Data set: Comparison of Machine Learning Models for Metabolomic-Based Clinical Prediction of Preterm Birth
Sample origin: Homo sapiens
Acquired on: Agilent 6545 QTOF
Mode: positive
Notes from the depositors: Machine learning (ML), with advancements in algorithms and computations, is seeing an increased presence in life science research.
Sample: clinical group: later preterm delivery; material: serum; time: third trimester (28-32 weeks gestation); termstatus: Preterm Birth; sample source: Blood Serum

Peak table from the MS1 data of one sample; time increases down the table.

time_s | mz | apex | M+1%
780 | 517.384 | 2.1e3 | 28
780 | 539.368 | 1.8e3 | -
780 | 107.966 | 1.1e3 | -
782 | 395.219 | 3.0e3 | 19
782 | 597.447 | 6.9e2 | -
783 | 186.981 | 6.3e2 | -
783 | 144.982 | 4.9e3 | -
783 | 146.980 | 2.2e3 | -
783 | 469.387 | 1.3e3 | 32
784 | 514.445 | 3.2e3 | 25
784 | 143.959 | 9.0e2 | -
784 | 105.953 | 6.3e2 | -
784 | 184.986 | 1.6e3 | -
784 | 103.955 | 1.4e3 | -
784 | 406.328 | 3.1e3 | -
785 | 407.331 | 7.9e2 | -
786 | 535.333 | 2.1e3 | 30
786 | 537.350 | 7.8e2 | 38
786 | 489.354 | 3.9e3 | 25
786 | 639.456 | 3.3e3 | 33
786 | 613.442 | 3.2e3 | 33
786 | 618.477 | 3.0e3 | 42
786 | 457.325 | 1.6e3 | 24
786 | 511.336 | 1.2e3 | -
786 | 563.366 | 8.9e2 | 44
786 | 469.325 | 8.2e2 | -
786 | 493.325 | 2.5e3 | 25
786 | 567.399 | 9.4e2 | -
787 | 90.976 | 1.8e3 | -
787 | 140.068 | 1.5e3 | -
787 | 635.424 | 9.0e2 | -
787 | 327.226 | 8.4e2 | -
787 | 565.382 | 8.4e2 | -
787 | 427.151 | 7.7e2 | -
787 | 541.384 | 2.6e3 | -
787 | 226.951 | 2.5e3 | -
787 | 631.453 | 1.1e3 | -
787 | 559.394 | 1.1e3 | 28
787 | 407.169 | 8.2e2 | -
787 | 638.443 | 7.9e2 | -
